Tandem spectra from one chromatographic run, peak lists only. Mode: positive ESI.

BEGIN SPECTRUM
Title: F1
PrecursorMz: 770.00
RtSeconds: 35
#M/Z	Abundance
176.1122	100.0
159.0836	74.0
309.1138	47.0
160.0894	39.5
177.0662	31.8
763.1446	25.6
338.1783	23.1
339.1313	18.5
733.3104	17.3
312.1040	16.8
231.0575	15.5
270.1373	15.3
115.0938	14.5
335.1146	14.2
231.0813	14.0
151.0633	13.8
299.1513	13.5
294.1418	13.3
381.1073	13.3
341.0789	13.0
351.0691	12.8
317.0773	12.7
481.1614	12.3
586.1940	12.3
171.1060	12.0
526.1779	12.0
458.2017	11.8
252.1175	11.5
END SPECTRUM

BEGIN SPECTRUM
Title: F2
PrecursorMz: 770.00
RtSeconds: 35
#M/Z	Abundance
159.0852	100.0
176.1109	41.5
291.0985	30.2
177.1152	21.9
219.1340	19.5
339.1201	18.7
177.0677	16.1
457.2469	14.9
317.0898	13.8
309.1097	13.7
732.9807	13.5
482.1571	12.7
145.0361	12.1
70.0704	11.9
215.1291	11.7
141.0701	11.5
338.1770	11.1
538.2227	11.0
382.1526	10.9
159.0609	10.5
272.1439	10.5
356.1923	10.3
635.1473	10.3
189.0984	9.5
435.2715	8.9
206.1137	8.7
351.2266	8.7
133.0995	8.5
END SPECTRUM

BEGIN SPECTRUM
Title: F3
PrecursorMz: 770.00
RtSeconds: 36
#M/Z	Abundance
176.1106	100.0
291.1003	53.8
159.0847	38.0
338.1813	28.8
339.1234	27.8
198.0941	27.1
431.2506	24.6
540.2427	20.5
315.1482	18.9
212.1245	18.2
317.0842	18.2
272.1720	17.4
323.1105	17.1
328.1121	17.1
120.0882	16.7
327.1121	16.7
202.0965	16.4
120.0616	16.0
309.1136	16.0
115.1009	15.3
433.5150	14.6
181.0499	14.6
191.1145	14.2
303.1521	14.2
720.2113	14.2
310.1250	13.9
160.0863	13.5
260.1373	13.2
END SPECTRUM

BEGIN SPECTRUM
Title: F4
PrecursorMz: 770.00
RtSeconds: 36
#M/Z	Abundance
159.0869	100.0
176.1134	66.5
309.1172	22.2
147.0669	20.7
721.2628	14.5
363.0854	14.1
113.0818	13.4
85.0470	12.5
230.1257	12.1
231.0780	12.1
67.0594	12.1
564.2283	11.7
231.0546	11.0
273.1185	10.4
187.1539	9.9
338.1765	9.9
556.2766	9.9
123.1218	9.5
167.0988	9.5
90.0617	9.0
308.1213	8.8
352.1909	8.8
271.1214	8.6
272.1431	8.6
146.0768	8.4
198.1006	8.4
294.1889	7.9
350.8932	7.7
END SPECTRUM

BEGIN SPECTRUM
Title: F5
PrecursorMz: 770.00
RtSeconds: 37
#M/Z	Abundance
212.1265	100.0
198.1093	37.1
204.1205	35.3
406.2191	32.4
159.0881	25.9
607.7490	21.2
187.0858	20.5
513.2390	20.1
237.1070	19.8
132.1059	19.5
152.0659	19.4
219.1450	18.0
195.1021	17.3
482.2459	16.6
211.1422	16.2
491.2871	16.2
623.3024	15.8
223.1010	14.7
513.4091	14.7
340.2244	14.4
661.2480	14.4
446.2898	14.0
477.1635	14.0
751.2365	14.0
414.1281	13.7
469.1598	13.3
90.0616	13.0
282.1400	13.0
END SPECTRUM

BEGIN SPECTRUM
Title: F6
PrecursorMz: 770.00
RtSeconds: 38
#M/Z	Abundance
212.1239	100.0
166.0910	37.4
195.1006	37.0
181.0605	17.0
732.1479	15.8
117.0351	15.5
464.1937	15.5
198.1139	14.7
490.1264	14.4
217.0805	14.1
201.0926	13.5
199.0440	13.2
212.0671	13.2
291.1008	13.2
264.2138	12.6
358.1811	12.6
389.1966	12.6
615.4369	11.8
166.0806	11.7
255.2301	11.5
383.3487	11.5
157.0800	11.2
286.1704	11.2
388.2141	11.2
401.2484	11.2
294.1146	10.9
467.2091	10.3
122.0355	10.1
END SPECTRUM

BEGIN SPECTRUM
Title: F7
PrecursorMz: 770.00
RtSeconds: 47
#M/Z	Abundance
291.1014	100.0
309.1183	57.1
339.1135	47.8
177.0610	42.8
147.0548	25.2
317.0862	21.6
325.1603	21.0
412.2121	20.7
217.1264	18.3
120.0877	18.0
303.0663	18.0
393.1939	17.4
219.1540	15.9
297.2065	15.3
471.1798	15.3
572.3123	15.0
166.0935	14.7
95.0812	14.4
177.0693	14.0
132.0723	13.5
199.0728	13.2
389.1785	13.2
209.0768	12.9
278.1791	12.9
293.1329	12.9
326.1568	12.6
354.0532	12.6
423.1240	12.6
END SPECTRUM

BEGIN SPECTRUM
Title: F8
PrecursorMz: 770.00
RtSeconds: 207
#M/Z	Abundance
271.1297	100.0
286.1624	94.8
270.1301	50.6
242.1313	35.6
239.1090	32.2
237.1302	26.8
212.1223	26.4
390.8864	25.7
148.0889	22.6
167.0578	22.6
147.0703	21.1
170.1081	19.5
413.8487	19.5
535.2265	19.2
157.0732	18.4
577.5605	17.6
178.0875	16.9
226.1353	16.9
199.1349	15.3
128.0723	14.9
149.0949	14.6
213.1558	14.6
288.1674	13.8
287.1537	13.4
197.0965	13.0
255.1379	12.8
170.0706	12.6
225.0753	12.6
END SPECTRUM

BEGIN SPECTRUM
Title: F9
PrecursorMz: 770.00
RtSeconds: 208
#M/Z	Abundance
286.1604	100.0
270.1268	38.4
255.1360	16.4
271.1401	11.2
287.1623	9.8
239.1010	8.8
242.1345	6.6
240.1044	5.5
521.4738	5.5
272.1353	4.8
252.1140	4.6
552.5181	4.4
146.0602	3.9
225.1253	3.8
181.0775	3.6
148.0848	3.4
549.5205	3.3
253.0661	3.2
194.0979	3.1
732.4016	3.1
460.5042	3.0
208.0868	2.9
537.5195	2.8
196.0478	2.8
643.8211	2.8
209.0894	2.7
546.1468	2.6
198.0945	2.6
END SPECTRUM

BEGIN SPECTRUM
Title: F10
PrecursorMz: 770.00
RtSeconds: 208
#M/Z	Abundance
286.1595	100.0
270.1282	59.1
271.1332	13.8
287.1703	12.9
242.1328	12.4
224.1202	8.3
253.1256	6.8
148.0878	6.4
226.1343	6.4
166.0829	6.2
287.1543	5.1
254.1314	5.0
252.1152	4.1
256.1433	4.1
149.0896	3.9
225.1165	3.7
663.2188	3.6
81.0743	3.5
204.0770	3.5
241.1174	3.4
272.1424	3.0
194.0544	2.9
323.1140	2.9
154.0726	2.9
390.1833	2.9
288.1602	2.6
254.1009	2.4
448.3882	2.4
END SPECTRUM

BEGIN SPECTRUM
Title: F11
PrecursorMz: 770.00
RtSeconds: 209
#M/Z	Abundance
286.1606	100.0
270.1284	36.7
287.1620	27.5
271.1334	19.3
254.1331	11.4
255.1358	9.6
258.1675	4.7
243.1380	4.0
269.1254	3.9
240.1180	3.6
269.1129	3.3
633.8340	3.1
239.1055	2.8
120.0907	2.8
254.1216	2.5
195.0886	2.4
245.1289	2.4
605.5742	2.4
286.1298	2.0
208.0881	2.0
END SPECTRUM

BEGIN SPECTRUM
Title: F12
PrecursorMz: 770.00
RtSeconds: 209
#M/Z	Abundance
286.1613	100.0
270.1295	33.9
287.1610	21.9
255.1422	5.9
272.1342	5.8
120.0902	5.6
271.1340	5.6
254.1213	4.9
209.0954	4.4
240.1259	3.8
212.1181	3.7
252.1140	3.6
239.1090	3.5
240.1145	3.3
268.1143	3.2
288.1718	3.1
115.0573	2.8
286.1258	2.4
221.0947	2.4
254.1339	2.3
253.1263	2.2
271.1531	2.2
289.1628	2.2
146.0638	2.1
138.0785	2.1
END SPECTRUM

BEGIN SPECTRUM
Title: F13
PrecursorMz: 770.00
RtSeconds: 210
#M/Z	Abundance
286.1602	100.0
270.1273	20.6
272.1345	13.3
255.1391	9.6
271.1356	8.9
146.0670	4.2
242.1308	3.7
225.0879	3.7
225.1285	3.5
287.1432	3.3
149.0876	3.1
252.1211	3.1
277.1139	3.0
200.1092	2.9
183.1125	2.9
210.1051	2.9
616.7333	2.8
597.2891	2.6
97.1041	2.3
179.0957	2.3
253.1194	2.2
254.1356	2.2
287.1758	2.1
END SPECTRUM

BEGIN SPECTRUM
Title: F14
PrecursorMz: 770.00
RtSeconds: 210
#M/Z	Abundance
286.1594	100.0
270.1297	90.2
271.1382	30.2
242.1290	17.5
287.1620	15.9
120.0865	14.7
213.1291	12.1
147.0765	10.4
241.1235	10.1
255.1395	9.1
271.1226	8.2
148.0889	8.0
149.0888	7.8
198.1285	7.6
284.1429	7.2
222.1018	6.9
256.1431	6.6
128.0674	6.4
181.0965	6.2
243.1063	6.2
286.1261	6.1
372.8405	6.0
194.0951	5.7
255.1239	5.6
240.1126	5.4
149.0994	5.0
268.1174	4.7
254.1409	4.3
END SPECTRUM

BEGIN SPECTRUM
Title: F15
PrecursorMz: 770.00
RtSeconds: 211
#M/Z	Abundance
286.1575	100.0
270.1220	63.8
254.1318	31.6
271.1307	21.5
287.1573	17.7
147.0745	13.2
222.1030	13.2
138.0770	12.9
255.1371	11.6
309.2235	9.6
148.0894	8.4
210.1044	8.3
132.0857	8.1
241.1210	7.2
242.1298	7.1
273.1752	6.7
228.1207	6.6
285.1389	6.5
350.3167	6.4
152.0686	6.1
185.1269	6.1
271.1547	5.8
257.1417	5.7
232.1437	5.5
521.4738	5.1
269.1192	4.7
228.1116	4.6
169.0730	4.5
END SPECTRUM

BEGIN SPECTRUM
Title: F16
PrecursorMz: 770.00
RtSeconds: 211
#M/Z	Abundance
286.1619	100.0
270.1270	49.7
271.1304	22.9
287.1613	21.8
255.1495	21.0
133.0615	13.8
706.3746	11.9
170.0696	10.7
578.2936	10.3
252.1204	9.8
551.5471	9.5
146.0667	9.0
283.2403	8.5
128.9631	7.5
195.1120	6.7
321.1237	6.6
260.1347	6.4
147.0793	6.2
377.2270	5.9
184.0524	5.6
240.0998	5.5
478.2206	5.4
210.1044	5.3
483.1851	5.3
195.0764	5.1
679.1443	5.1
186.0957	4.8
238.0775	4.6
END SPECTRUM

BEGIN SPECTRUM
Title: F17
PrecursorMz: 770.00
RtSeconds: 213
#M/Z	Abundance
288.1762	100.0
272.1446	77.7
289.1788	27.4
273.1541	25.8
150.1045	24.0
148.0835	20.6
160.9050	19.0
170.1092	16.4
246.1423	16.1
254.1350	14.1
216.1214	13.4
203.1167	12.9
290.1746	12.6
530.2844	12.6
149.1402	12.4
159.0921	11.7
508.5109	10.8
593.5494	10.5
162.0939	8.9
698.2472	8.9
229.1256	8.7
210.1008	8.0
327.2932	8.0
155.0932	7.7
213.0729	7.5
182.1027	7.3
245.1169	7.3
93.0729	6.8
END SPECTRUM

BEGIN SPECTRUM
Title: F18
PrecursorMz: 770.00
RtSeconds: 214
#M/Z	Abundance
288.1755	100.0
272.1418	40.3
150.1003	37.2
216.1113	16.3
273.1526	15.1
274.1514	12.6
288.1505	10.4
173.0888	8.4
289.1775	7.9
307.1296	7.6
244.1441	6.9
229.1104	6.4
312.1783	6.3
177.0653	6.2
133.0609	5.8
196.0962	5.1
214.1025	5.1
217.1284	4.9
449.2645	4.8
424.3732	4.6
753.4659	4.5
169.0768	4.2
254.1277	4.2
293.1779	4.0
575.5450	4.0
148.0784	3.4
227.1474	3.4
225.1336	3.3
END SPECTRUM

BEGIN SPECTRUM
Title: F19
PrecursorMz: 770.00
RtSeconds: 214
#M/Z	Abundance
288.1748	100.0
150.0950	20.8
272.1496	17.8
272.1368	16.6
289.1780	14.3
274.1501	10.1
288.1486	8.5
148.0832	7.5
273.1492	6.8
172.0867	6.0
132.0907	5.8
576.5363	5.6
239.1314	5.0
151.1009	4.5
147.0813	4.3
276.9968	4.3
154.0816	4.2
135.0739	4.0
139.0495	3.9
290.1789	3.9
326.7504	3.8
148.1169	3.7
242.1269	3.5
135.0826	3.2
185.0905	3.2
244.1492	3.2
256.1364	3.1
189.1100	3.1
END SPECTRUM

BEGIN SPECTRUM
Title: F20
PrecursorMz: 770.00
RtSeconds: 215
#M/Z	Abundance
288.1768	100.0
289.1783	35.3
272.1461	34.5
273.1465	13.0
150.1003	11.8
148.0834	10.7
244.1480	8.2
288.1368	6.4
510.7229	6.2
204.1130	4.6
147.0510	4.3
272.1081	3.9
199.1098	3.4
107.0586	3.1
182.0994	2.9
551.5236	2.9
160.9161	2.8
179.0993	2.8
119.0558	2.7
187.1129	2.7
286.1627	2.7
95.0914	2.6
178.8815	2.6
401.1960	2.6
245.1176	2.6
290.1821	2.5
157.0711	2.4
452.2196	2.3
END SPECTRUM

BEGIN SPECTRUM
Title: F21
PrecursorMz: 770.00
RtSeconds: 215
#M/Z	Abundance
288.1781	100.0
150.1022	24.1
272.1378	19.1
272.1487	17.3
148.0844	14.9
289.1828	9.6
244.1479	7.2
289.1638	5.8
200.0843	5.5
228.1540	4.7
202.0997	4.4
149.0942	4.3
233.1552	4.0
298.1403	4.0
146.1051	3.9
130.0782	3.7
244.1620	3.6
120.0575	3.5
181.0732	3.4
230.0954	3.4
423.2440	3.4
148.0445	3.3
165.0807	3.3
218.1184	3.3
245.1528	3.1
600.2294	3.1
198.1006	2.8
601.5112	2.8
END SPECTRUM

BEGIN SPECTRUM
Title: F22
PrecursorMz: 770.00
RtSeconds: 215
#M/Z	Abundance
288.1771	100.0
272.1428	55.3
148.0830	35.5
766.2648	22.1
273.1445	20.6
201.0939	12.7
163.1216	11.6
146.0948	10.9
155.0847	10.7
534.4983	10.7
404.7983	10.2
286.1642	9.8
176.8795	8.6
184.0909	8.6
265.2622	8.6
411.2719	8.4
150.0989	8.0
149.0896	7.7
257.1328	7.7
74.0991	7.5
227.1461	7.3
488.2043	7.3
272.1878	7.0
563.5267	7.0
640.3587	7.0
593.6344	6.8
153.0770	6.8
186.1158	6.4
END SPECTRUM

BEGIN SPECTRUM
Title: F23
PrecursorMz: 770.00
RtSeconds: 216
#M/Z	Abundance
288.1755	100.0
272.1450	33.2
150.0989	32.3
132.0862	20.2
659.3033	18.9
736.4084	15.5
547.4944	14.3
637.5664	14.3
181.0702	13.9
43.0591	13.4
200.1153	13.4
231.1306	13.4
232.1485	13.4
626.2617	13.4
667.8311	13.4
552.5426	13.0
274.1564	12.6
692.6247	12.6
288.1541	12.3
199.1073	11.3
287.1625	10.5
144.9362	9.2
228.1095	9.2
677.6800	9.2
148.0835	8.3
414.8489	8.0
537.5203	8.0
550.5334	8.0
END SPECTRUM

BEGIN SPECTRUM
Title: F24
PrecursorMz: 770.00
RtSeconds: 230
#M/Z	Abundance
290.1896	100.0
216.1146	12.1
240.1132	11.8
277.1721	11.3
494.3617	10.2
144.9374	9.7
379.1966	9.5
157.0733	8.1
142.0859	7.9
657.1600	7.9
198.1032	6.8
681.3085	6.6
491.0815	6.3
165.0745	5.0
428.7832	4.2
746.7738	3.9
291.1964	3.7
331.1014	3.7
END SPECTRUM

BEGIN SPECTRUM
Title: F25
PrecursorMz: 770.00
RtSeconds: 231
#M/Z	Abundance
290.1958	100.0
290.1818	42.0
291.1915	37.8
179.0967	26.3
229.1260	25.9
431.1727	14.4
211.1212	14.0
589.4398	13.2
745.0113	13.2
195.0970	12.3
160.9061	11.9
272.1793	11.9
356.8604	11.9
551.5167	8.5
641.3978	7.6
215.1444	6.8
134.1057	6.4
128.0722	5.9
END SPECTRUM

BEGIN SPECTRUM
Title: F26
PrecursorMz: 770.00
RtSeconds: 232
#M/Z	Abundance
290.1935	100.0
291.1936	64.6
290.1810	22.1
583.2655	15.2
685.7065	15.2
241.1430	14.8
222.9083	14.0
593.0389	13.6
257.1573	13.2
607.2753	12.9
198.0637	12.1
152.0717	10.1
127.0460	9.4
134.1039	9.4
602.2496	9.4
167.0946	9.0
272.1786	9.0
343.0270	8.6
194.0898	7.4
293.2528	7.0
151.0667	5.8
173.0762	5.5
END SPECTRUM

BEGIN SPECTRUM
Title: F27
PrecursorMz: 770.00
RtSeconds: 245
#M/Z	Abundance
288.1732	100.0
199.1125	23.0
226.1155	12.4
187.0885	10.5
230.1286	9.5
103.0469	8.9
218.1355	8.4
289.1771	8.4
124.0816	8.2
198.1006	8.1
267.0836	7.4
327.2214	7.4
740.4069	7.4
176.0558	7.2
260.1717	6.9
181.0791	6.6
81.0349	6.3
119.0629	6.3
735.2247	6.3
612.3539	6.1
176.8851	6.0
203.1218	6.0
257.1510	6.0
184.0940	5.9
191.0817	5.6
169.1043	5.5
397.1625	5.3
517.4304	5.3
END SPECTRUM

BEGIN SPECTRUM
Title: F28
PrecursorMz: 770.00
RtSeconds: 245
#M/Z	Abundance
288.1773	100.0
289.1734	50.9
230.1249	23.5
226.1133	21.5
184.0880	17.5
171.0801	15.4
155.0607	14.4
124.0820	13.7
211.0770	13.6
159.1068	13.5
74.0990	12.0
169.0976	11.6
109.0619	10.1
200.1197	9.1
219.1385	9.1
156.0842	8.7
230.1421	8.2
750.4608	7.8
257.1284	7.6
326.1296	7.6
172.0809	7.4
182.0794	7.0
216.1176	7.0
287.1936	7.0
340.2810	6.8
162.0035	6.5
200.8942	6.5
271.1478	6.3
END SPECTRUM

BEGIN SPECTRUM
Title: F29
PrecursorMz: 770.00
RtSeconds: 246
#M/Z	Abundance
288.1753	100.0
184.0904	25.1
199.1099	20.9
289.1826	19.7
191.0784	12.1
230.1332	12.0
226.1055	11.9
160.9124	9.5
257.1313	9.4
153.0792	8.5
211.0892	7.4
575.3458	7.4
132.0882	7.3
172.0867	7.0
245.1416	6.8
115.0614	6.1
142.0817	6.0
261.1433	5.9
380.8820	5.7
156.0883	5.6
186.1009	5.6
124.0864	5.4
157.0946	5.4
181.0743	5.4
738.3029	5.2
94.0706	5.1
250.1037	5.1
173.0817	5.1
END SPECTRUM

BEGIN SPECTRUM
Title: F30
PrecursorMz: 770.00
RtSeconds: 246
#M/Z	Abundance
288.1761	100.0
199.1111	50.7
191.0785	35.4
289.1843	29.9
230.1378	22.7
224.0872	11.9
124.0815	11.8
512.6972	11.4
151.0824	10.0
160.0934	8.7
131.0589	8.5
178.8796	8.5
209.1025	8.2
211.0805	8.2
291.1763	8.2
412.8585	8.0
231.1411	7.7
246.1658	7.7
144.9332	7.5
326.1310	7.5
574.8285	7.5
119.0606	7.3
225.1022	7.2
196.0957	6.7
310.1324	6.5
453.3458	6.5
160.0539	6.4
239.1502	6.2
END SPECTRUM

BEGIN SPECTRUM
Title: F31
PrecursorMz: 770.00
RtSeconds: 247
#M/Z	Abundance
288.1757	100.0
289.1780	15.7
199.1142	15.5
310.1628	9.6
271.1332	8.6
231.1315	7.7
133.0711	7.2
230.1316	6.6
191.0751	6.5
167.0958	6.1
191.0913	6.0
184.0827	6.0
160.9124	5.8
124.0850	5.7
151.1116	5.5
211.0878	5.5
204.0913	4.7
168.0697	4.5
613.3157	4.2
151.0855	4.0
392.8302	3.9
184.0643	3.8
227.0816	3.8
179.0952	3.7
185.0892	3.6
577.5433	3.5
260.1525	3.3
326.1401	3.3
END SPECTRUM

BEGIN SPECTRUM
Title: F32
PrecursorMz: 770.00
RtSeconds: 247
#M/Z	Abundance
288.1764	100.0
230.1276	32.2
199.1127	22.2
289.1825	20.1
226.1070	19.8
176.8882	13.5
144.9364	10.5
200.1104	10.1
200.0906	8.3
289.1429	6.9
186.0996	6.5
191.0903	6.4
507.2639	6.4
177.0827	6.1
314.1810	6.1
706.1212	5.8
286.1617	5.7
578.5716	5.7
124.0816	5.5
158.1092	5.4
227.1231	5.4
600.7299	5.0
104.9979	4.8
197.1155	4.8
212.0927	4.7
172.1726	4.7
185.0735	4.6
83.0758	4.5
END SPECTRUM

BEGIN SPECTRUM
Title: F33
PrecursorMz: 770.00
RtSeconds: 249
#M/Z	Abundance
288.1765	100.0
230.1304	52.9
288.1162	23.1
152.0685	21.1
214.1005	18.2
191.0783	17.8
188.0845	16.2
200.0905	15.4
288.1535	15.0
106.0738	15.0
243.2424	15.0
343.1986	14.6
710.3556	14.6
289.1696	14.2
242.1066	13.0
153.0608	12.5
606.5331	12.1
178.8822	11.7
212.1021	11.7
286.1631	11.7
197.1065	10.5
115.0633	10.1
512.0447	9.7
201.1295	9.7
168.0780	9.3
289.1906	9.3
154.0888	8.9
210.0646	8.9
END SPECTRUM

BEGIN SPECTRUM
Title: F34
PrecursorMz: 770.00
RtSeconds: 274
#M/Z	Abundance
290.1938	100.0
204.1126	35.8
174.1065	31.4
745.6323	30.7
201.1229	30.0
232.1464	26.3
411.1833	21.9
195.0674	20.8
219.1357	18.7
469.0945	17.2
200.0914	14.3
351.1098	13.2
202.1013	12.8
383.2933	12.8
187.1156	11.7
131.0598	11.3
274.1635	11.3
549.5024	11.3
176.1214	10.6
290.1737	10.1
148.0607	7.7
188.1184	7.7
214.0940	7.7
288.1756	7.3
704.0856	6.6
167.1554	6.2
205.1137	5.9
627.8573	5.5
END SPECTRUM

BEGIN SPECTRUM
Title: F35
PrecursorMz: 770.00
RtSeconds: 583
#M/Z	Abundance
533.2841	100.0
593.3099	66.6
594.3160	48.1
290.1862	39.9
310.1596	39.8
580.3064	35.5
107.0930	32.0
135.1227	29.2
593.2794	27.8
159.1260	27.8
175.1600	27.1
149.0313	26.7
534.2847	22.5
95.0958	20.3
341.2068	20.2
282.1330	20.1
149.1354	19.9
119.0915	19.3
313.2935	18.6
145.1127	17.3
278.1935	16.4
121.1104	16.2
357.1994	16.2
227.1457	15.9
221.1457	15.5
147.1197	15.4
231.1332	15.4
79.0585	15.3
END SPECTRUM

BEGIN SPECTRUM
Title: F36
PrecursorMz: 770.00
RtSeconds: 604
#M/Z	Abundance
533.2877	100.0
593.3061	93.9
594.3149	35.2
145.1097	28.1
121.1111	27.4
161.1441	24.7
119.0940	24.2
147.1240	23.8
663.4828	22.5
109.1070	18.0
534.2981	17.3
81.0768	17.1
173.1438	16.7
95.0922	16.6
175.1608	16.5
592.2983	16.4
187.1581	15.9
159.1286	15.8
278.1928	14.3
93.0767	13.9
131.0977	13.6
594.2947	13.6
105.0757	13.2
503.2805	13.0
163.1614	12.9
335.2804	12.5
169.1117	12.4
197.1452	12.3
END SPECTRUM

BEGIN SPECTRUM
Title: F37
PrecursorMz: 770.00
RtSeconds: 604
#M/Z	Abundance
593.3071	100.0
533.2910	58.5
161.1445	34.4
159.1251	30.4
147.1254	30.2
327.2259	26.1
594.3134	24.5
175.1573	24.5
592.3073	23.8
533.2682	23.0
199.1566	22.6
133.1106	21.7
171.1266	19.4
534.2897	17.7
191.1895	16.0
95.0890	15.4
173.1416	15.1
119.0909	14.9
350.2076	14.3
185.1458	13.7
460.2519	13.6
215.1891	13.6
429.4125	13.5
107.0916	13.3
145.1085	13.3
283.2842	13.3
151.0831	12.6
459.2390	12.5
END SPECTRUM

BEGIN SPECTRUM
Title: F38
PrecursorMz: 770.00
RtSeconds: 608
#M/Z	Abundance
533.2842	100.0
593.3093	89.9
594.3140	46.9
592.2969	40.4
147.1252	37.3
93.0761	25.9
109.1074	24.1
201.1744	23.4
105.0766	21.5
135.1246	19.9
133.1067	19.8
159.1262	18.9
107.0912	18.7
145.1104	17.8
173.1405	16.7
383.3423	15.8
534.2942	15.6
149.1413	15.5
149.0308	15.4
327.2273	15.0
215.1915	14.9
561.2899	14.6
609.5329	14.1
161.1461	13.6
288.1804	13.5
310.1634	13.3
243.2232	13.2
227.1883	13.2
END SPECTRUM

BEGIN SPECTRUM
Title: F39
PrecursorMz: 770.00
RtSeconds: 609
#M/Z	Abundance
593.3040	100.0
533.2802	77.7
534.2877	33.3
147.1259	33.0
594.3117	32.6
145.1070	21.5
159.1267	21.4
327.2191	19.5
592.2848	19.2
173.1435	15.6
135.1232	15.0
310.1558	14.2
203.1914	13.8
213.1763	13.4
133.1061	12.2
199.1619	12.1
149.1444	11.7
564.3199	11.5
592.3143	11.2
609.5236	10.3
149.0998	10.2
351.2155	10.0
277.2015	9.9
187.1570	9.8
94.0771	9.5
121.1076	9.4
269.2401	9.2
229.2097	9.1
END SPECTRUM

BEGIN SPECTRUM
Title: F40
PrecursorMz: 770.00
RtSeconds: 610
#M/Z	Abundance
593.3042	100.0
533.2853	62.0
145.1109	33.5
594.3130	32.7
147.1266	26.2
161.1410	22.9
592.2904	21.4
534.2936	21.3
173.1396	17.1
327.2265	17.0
290.1932	15.8
149.1418	15.3
159.1265	14.7
187.1607	14.4
133.1082	14.4
201.1761	14.3
185.1459	13.9
189.1781	13.8
163.1546	13.7
157.1100	13.7
203.1943	13.3
105.0764	13.2
241.2119	12.4
183.1285	12.4
564.3207	12.4
169.1153	12.1
107.0908	12.0
95.0890	11.4
END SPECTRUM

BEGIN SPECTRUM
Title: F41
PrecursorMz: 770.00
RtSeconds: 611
#M/Z	Abundance
593.3115	100.0
533.2874	75.8
594.3192	38.9
159.1251	30.1
145.1118	26.8
173.1430	21.7
592.3133	20.4
121.1109	20.1
460.2460	19.8
93.0771	19.6
107.0906	19.2
171.1276	19.2
135.1262	18.5
147.1255	17.8
161.1440	14.9
119.0921	14.6
133.1103	14.5
149.1415	14.4
335.2822	13.9
534.2855	13.7
327.2287	13.7
157.1107	12.5
241.2080	12.5
95.0914	12.2
199.1611	12.2
682.6808	12.1
105.0763	11.2
131.0920	11.0
END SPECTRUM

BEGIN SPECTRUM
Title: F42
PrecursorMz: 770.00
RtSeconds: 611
#M/Z	Abundance
593.3113	100.0
533.2886	88.2
594.3041	36.9
534.2938	34.8
592.3050	23.5
135.1223	21.2
201.1738	18.1
157.1116	16.8
147.1240	16.4
595.3147	15.5
145.1109	14.7
175.1593	14.2
119.0910	14.0
133.1101	13.9
310.1641	13.3
327.2130	11.9
107.0935	11.7
121.1064	11.4
159.1303	11.2
81.0783	10.9
185.1429	10.8
407.3928	10.7
341.2033	10.6
339.3537	9.6
109.1058	9.2
611.4863	9.0
149.1468	8.9
182.0976	8.4
END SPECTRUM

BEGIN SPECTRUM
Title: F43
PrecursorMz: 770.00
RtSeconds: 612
#M/Z	Abundance
533.2896	100.0
593.3128	98.5
327.2199	45.0
594.3104	40.1
133.1097	38.0
159.1244	35.7
592.2920	33.4
149.1420	28.2
135.1243	27.6
175.1575	27.3
121.1098	26.2
157.1076	25.7
105.0773	25.5
201.1756	23.8
119.0966	23.7
313.2949	21.5
162.1465	21.1
290.1939	20.8
131.0929	19.1
145.1110	18.7
147.1256	18.4
173.1437	18.2
564.3203	17.8
534.2927	16.9
213.1733	16.7
165.0962	16.1
91.0597	15.6
197.1430	15.6
END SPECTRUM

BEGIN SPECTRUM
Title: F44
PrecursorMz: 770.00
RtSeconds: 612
#M/Z	Abundance
593.3068	100.0
533.2860	82.8
592.3000	26.5
147.1278	25.9
145.1112	24.9
594.3226	23.9
135.1259	23.6
534.2872	22.6
173.1443	20.7
149.1435	18.9
327.2260	18.6
119.0945	18.0
564.3192	18.0
682.6572	17.7
341.2087	15.9
163.1573	14.2
533.2399	13.8
105.0775	13.5
121.1092	13.1
459.2403	12.9
313.2930	12.5
187.1529	12.5
177.1405	12.3
460.2514	12.3
109.1068	12.1
461.2661	12.0
133.1123	11.7
239.1888	11.4
END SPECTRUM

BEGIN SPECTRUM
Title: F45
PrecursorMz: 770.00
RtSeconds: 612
#M/Z	Abundance
593.3077	100.0
533.2893	53.2
592.2910	46.8
594.3209	42.5
145.1094	41.2
147.1243	32.7
534.2888	26.0
173.1433	25.0
121.1069	23.6
161.1430	22.1
159.1287	21.0
187.1633	20.9
185.1463	18.9
157.1080	18.7
595.3109	17.7
327.2182	16.9
201.1768	16.7
133.1073	16.5
131.0943	16.5
119.0928	16.1
175.1570	16.0
197.1416	15.4
564.3218	15.4
109.1062	15.3
203.1885	15.2
313.2902	14.7
283.2709	14.7
135.1219	13.7
END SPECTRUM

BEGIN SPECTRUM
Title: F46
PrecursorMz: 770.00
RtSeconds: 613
#M/Z	Abundance
593.3079	100.0
533.2857	57.3
592.2976	31.4
534.2906	27.0
121.1081	23.4
594.3089	17.9
327.2261	17.7
682.6661	16.8
187.1600	15.6
189.1792	14.6
203.1940	14.0
185.1431	13.9
135.1231	13.9
159.1284	13.1
107.0913	11.7
145.1117	11.6
591.3046	11.2
175.1596	10.9
123.1222	10.8
460.2513	10.6
161.1420	10.6
241.2102	10.6
269.2413	10.4
177.1739	10.3
211.1578	10.1
133.1084	10.0
313.2886	9.9
173.1443	9.7
END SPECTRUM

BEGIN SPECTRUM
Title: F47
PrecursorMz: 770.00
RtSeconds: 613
#M/Z	Abundance
593.3052	100.0
533.2868	79.9
594.3189	59.4
592.3046	53.6
159.1245	41.1
147.1243	31.3
119.0935	30.5
201.1795	26.8
327.2253	24.9
133.1123	23.1
151.0840	21.8
187.1594	21.4
145.1111	21.3
135.1270	20.7
107.0919	19.7
171.1333	19.7
591.2930	19.7
173.1451	18.1
185.1440	17.8
682.6689	17.5
227.1857	17.1
288.1789	15.3
161.1400	15.1
109.1103	14.9
175.1597	14.4
310.1623	14.4
593.2681	13.6
313.2977	13.1
END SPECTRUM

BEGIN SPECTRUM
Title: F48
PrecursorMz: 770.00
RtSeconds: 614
#M/Z	Abundance
593.3120	100.0
533.2917	97.5
592.3022	50.3
594.3148	44.8
189.1739	33.6
534.2856	32.3
161.1411	31.2
95.0923	30.6
145.1102	29.5
159.1269	29.3
173.1419	26.4
187.1578	24.9
215.1948	24.9
327.2296	24.7
201.1781	24.6
107.0893	24.3
564.3186	23.7
710.7136	21.3
290.1929	19.4
591.3004	18.5
149.0346	18.1
105.0769	17.3
109.1092	16.2
765.6307	16.0
135.1251	15.0
341.2050	14.4
189.1031	14.3
149.1331	14.1
END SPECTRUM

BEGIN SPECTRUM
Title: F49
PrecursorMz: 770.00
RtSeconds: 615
#M/Z	Abundance
533.2836	100.0
593.3063	99.5
594.3094	48.8
327.2255	41.5
534.2842	41.4
133.1113	38.7
149.1432	34.4
135.1253	33.0
564.3275	30.5
592.2983	30.3
131.0914	29.8
173.1403	29.4
313.2932	29.0
147.1253	28.6
119.0914	28.5
161.1408	25.7
175.1567	20.6
145.1077	20.2
107.0937	20.0
81.0735	19.0
682.6753	18.0
123.1259	17.8
109.1061	17.6
159.1274	16.9
185.1425	16.2
213.1725	15.9
121.1073	15.8
565.3152	15.7
END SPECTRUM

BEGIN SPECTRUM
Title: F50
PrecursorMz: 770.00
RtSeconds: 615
#M/Z	Abundance
593.3102	100.0
533.2907	93.5
592.3027	47.1
161.1413	45.6
147.1267	43.3
149.1403	35.4
594.3096	31.8
159.1278	31.5
564.3107	28.2
133.1122	28.1
105.0791	24.9
203.1925	24.6
534.2863	23.7
175.1572	22.8
151.0887	21.0
269.2433	19.8
121.1077	19.7
145.1098	19.7
327.2268	19.5
173.1434	18.2
187.1623	17.8
95.0900	17.3
131.0941	16.8
135.1234	16.7
297.2834	15.9
109.1096	15.3
137.1081	15.1
158.1148	14.8
END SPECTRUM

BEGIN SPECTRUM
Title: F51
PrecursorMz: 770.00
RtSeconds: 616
#M/Z	Abundance
593.3092	100.0
594.3101	66.2
533.2845	65.0
327.2333	47.3
131.0942	45.5
105.0763	39.0
592.2971	36.4
121.1093	35.4
159.1284	34.1
133.1109	31.4
93.0756	30.8
109.1058	30.4
684.6857	28.7
147.1219	28.7
564.3272	28.1
467.4186	27.7
171.1256	27.6
682.6702	27.1
119.0936	27.0
286.1670	25.1
163.1580	24.6
135.1252	24.5
145.1080	24.5
229.2126	23.2
738.6426	22.4
213.1742	22.3
107.0938	22.3
595.3053	21.9
END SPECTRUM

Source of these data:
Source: Sceletium
This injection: material: leaf; method: UPLC BEH C18, Synapt G2 qToF, ESI positive, MSE; extract: methanol
Project: Sceletium Molecular Networking - All Data
Repository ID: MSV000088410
